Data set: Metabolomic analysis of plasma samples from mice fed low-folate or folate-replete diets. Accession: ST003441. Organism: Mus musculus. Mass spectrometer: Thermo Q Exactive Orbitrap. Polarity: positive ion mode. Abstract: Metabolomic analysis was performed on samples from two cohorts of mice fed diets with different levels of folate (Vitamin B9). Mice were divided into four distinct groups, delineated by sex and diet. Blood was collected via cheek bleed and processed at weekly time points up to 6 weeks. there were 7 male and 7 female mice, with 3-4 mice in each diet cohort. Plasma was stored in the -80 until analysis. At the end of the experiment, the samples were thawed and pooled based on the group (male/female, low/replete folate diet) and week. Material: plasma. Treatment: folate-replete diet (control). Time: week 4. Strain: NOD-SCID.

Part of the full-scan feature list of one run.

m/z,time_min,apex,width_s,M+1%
183.019,10.11,4.4e5,11,-
910.197,10.11,2.4e5,9,-
758.883,10.11,2.3e5,14,-
218.150,10.11,1.8e5,7,-
210.899,10.11,1.5e5,51,-
326.844,10.11,1.4e5,50,-
92.046,10.13,5.3e5,9,-
134.045,10.13,4.3e5,11,-
365.105,10.15,4.9e5,17,-
276.196,10.15,4.0e5,126,-
195.003,10.15,3.8e5,9,-
705.421,10.15,1.7e5,15,-
272.980,10.15,1.2e5,5,-
173.021,10.16,4.6e5,11,-
164.067,10.16,2.2e5,52,-
216.985,10.16,1.5e5,6,-
125.090,10.16,1.2e5,50,-
98.984,10.18,2.6e5,9,-
270.101,10.18,2.4e5,8,-
793.410,10.18,2.2e5,8,-
324.845,10.20,2.7e5,80,-
131.107,10.20,1.7e5,62,-
970.588,10.20,1.5e5,11,-
205.118,10.20,1.5e5,10,-
131.118,10.22,1.8e5,14,-
793.347,10.22,1.5e5,13,-
396.916,10.24,1.3e5,12,-
234.918,10.24,1.2e5,11,-
803.408,10.26,4.6e5,15,-
263.160,10.26,3.4e5,35,-
173.154,10.26,1.1e5,12,-
212.085,10.28,4.8e5,63,-
166.071,10.28,2.8e5,15,-
968.474,10.28,1.7e5,12,-
136.022,10.28,1.4e5,58,-
90.091,10.30,6.9e5,21,-
121.966,10.30,4.8e5,120,-
314.074,10.30,4.2e5,11,-
320.083,10.30,2.6e5,12,-
97.991,10.30,1.6e5,42,-
342.065,10.30,1.2e5,6,-
277.116,10.30,1.1e5,8,-
758.717,10.32,4.1e5,4,-
145.986,10.32,3.2e5,133,-
860.806,10.32,2.4e5,13,-
252.049,10.32,1.5e5,31,-
74.060,10.32,1.4e5,51,-
142.050,10.32,1.3e5,11,-
192.032,10.34,6.6e5,15,-
123.040,10.34,6.2e5,95,-
188.055,10.34,2.8e5,11,-
807.993,10.34,2.0e5,10,-
527.158,10.34,1.7e5,17,-
216.014,10.34,1.5e5,7,-
873.133,10.34,1.4e5,8,-
327.127,10.36,4.8e5,12,-
146.027,10.36,3.7e5,13,-
104.110,10.36,3.6e5,11,-
758.828,10.36,3.5e5,20,-
803.113,10.36,2.8e5,12,-
104.103,10.36,2.6e5,7,-
227.064,10.36,2.5e5,11,-
182.084,10.36,2.3e5,14,-
716.467,10.36,1.9e5,8,-
391.960,10.36,1.8e5,36,-
756.551,10.36,1.7e5,12,-
150.027,10.36,1.5e5,44,-
196.040,10.36,1.5e5,13,-
217.155,10.36,1.3e5,6,-
288.119,10.36,1.2e5,8,-
140.082,10.36,1.0e5,8,-
245.113,10.38,6.9e5,14,-
810.290,10.38,2.9e5,7,-
279.155,10.38,1.2e5,10,-
803.230,10.40,4.4e5,6,-
236.073,10.40,3.1e5,42,-
746.680,10.40,2.0e5,10,-
904.589,10.40,1.4e5,10,-
231.143,10.40,1.1e5,20,-
810.173,10.42,2.5e5,12,-
445.164,10.42,2.3e5,34,-
758.996,10.42,1.6e5,12,-
975.280,10.42,1.0e5,10,-
176.067,10.44,5.5e5,11,-
332.156,10.44,3.6e5,11,-
104.111,10.44,1.9e5,7,-
139.050,10.44,1.5e5,48,-
157.097,10.44,1.4e5,15,-
265.112,10.44,1.1e5,7,-
735.571,10.44,9.3e4,8,-
128.954,10.46,3.7e5,32,-
758.885,10.46,1.9e5,17,-
744.631,10.46,1.6e5,11,-
323.181,10.46,1.2e5,8,-
158.081,10.46,1.0e5,23,-
194.886,10.46,9.4e4,10,-
231.124,10.48,1.1e5,21,-
144.928,10.48,9.7e4,12,-
237.911,10.50,3.8e5,102,-
853.305,10.50,3.3e5,14,-
803.171,10.50,3.3e5,15,-
262.151,10.50,2.5e5,11,-
910.328,10.50,2.4e5,11,-
203.053,10.50,2.4e5,33,-
193.095,10.50,1.2e5,19,-
873.279,10.50,1.1e5,11,-
918.394,10.52,1.8e5,12,-
396.915,10.52,1.7e5,21,-
128.071,10.52,1.0e5,19,-
129.066,10.52,9.4e4,14,-
910.195,10.54,3.6e5,8,-
853.182,10.54,1.9e5,24,-
853.838,10.54,1.3e5,13,-
803.348,10.56,4.9e5,15,-
758.602,10.56,1.8e5,10,-
255.064,10.56,1.8e5,8,-
718.786,10.56,1.6e5,7,-
968.473,10.56,1.2e5,10,-
314.123,10.58,2.8e5,13,-
331.147,10.58,2.2e5,11,-
759.638,10.58,1.5e5,10,-
142.086,10.58,1.2e5,24,-
136.062,10.58,9.6e4,14,-
125.038,10.58,8.8e4,14,-
291.155,10.60,5.1e5,13,-
284.121,10.60,2.6e5,11,-
257.074,10.60,2.5e5,11,-
405.199,10.60,2.4e5,36,-
756.552,10.60,1.1e5,11,-
262.140,10.62,8.2e5,12,-
860.869,10.62,3.0e5,12,-
231.098,10.62,2.4e5,15,-
84.284,10.62,2.4e5,7,-
193.134,10.62,1.5e5,53,-
861.057,10.62,1.5e5,17,-
233.161,10.62,1.4e5,23,-
173.154,10.62,1.3e5,14,-
151.983,10.62,9.0e4,11,-
757.884,10.62,8.1e4,7,-
267.020,10.64,5.2e5,12,-
803.584,10.64,2.2e5,32,-
746.798,10.64,2.0e5,7,-
284.995,10.64,2.0e5,12,-
142.026,10.64,1.9e5,11,-
247.129,10.64,1.7e5,12,-
247.034,10.64,1.7e5,13,-
304.027,10.64,1.2e5,7,-
249.045,10.66,9.6e5,13,-
278.987,10.66,2.9e5,11,-
910.128,10.66,2.8e5,12,104
353.191,10.66,2.5e5,11,-
322.847,10.66,2.0e5,78,-
910.328,10.66,2.0e5,12,-
710.830,10.66,1.8e5,14,-
232.140,10.68,7.3e5,15,-
190.993,10.68,4.9e5,10,-
271.027,10.68,3.0e5,12,-
295.150,10.70,8.5e5,11,11
232.165,10.70,3.3e5,12,-
298.137,10.72,5.0e5,8,-
853.965,10.72,2.6e5,18,-
910.064,10.72,1.8e5,8,-
349.183,10.72,1.7e5,5,-
147.113,10.74,3.1e5,8,-
286.151,10.74,1.5e5,10,-
219.134,10.76,4.4e5,7,-
221.077,10.76,2.7e5,10,-
311.095,10.76,1.9e5,25,-
854.342,10.76,1.9e5,12,-
616.175,10.76,1.8e5,45,-
132.102,10.76,1.4e5,30,-
154.044,10.76,1.1e5,26,-
438.171,10.78,1.4e5,5,-
854.089,10.80,3.9e5,12,-
860.807,10.80,2.5e5,24,-
133.061,10.80,1.8e5,5,-
810.229,10.80,1.4e5,11,-
300.892,10.80,1.4e5,8,-
910.530,10.80,1.2e5,7,-
308.091,10.82,6.2e5,48,-
803.113,10.82,4.3e5,15,-
803.170,10.82,4.1e5,12,-
683.474,10.82,3.4e5,7,-
84.284,10.82,3.1e5,118,-
735.572,10.82,1.4e5,19,-
731.605,10.82,1.3e5,9,-
86.951,10.82,8.6e4,8,-
814.626,10.84,2.5e5,21,-
203.007,10.84,2.4e5,84,-
683.374,10.84,2.2e5,28,-
87.511,10.86,1.1e5,30,-
414.884,10.88,2.8e5,17,-
436.866,10.88,1.5e5,14,-
853.369,10.90,5.4e5,11,-
358.876,10.90,3.0e5,14,-
910.194,10.90,2.2e5,15,-
217.082,10.90,2.0e5,15,-
416.860,10.90,1.9e5,8,-
176.962,10.92,8.3e5,22,-
223.075,10.92,3.8e5,12,-
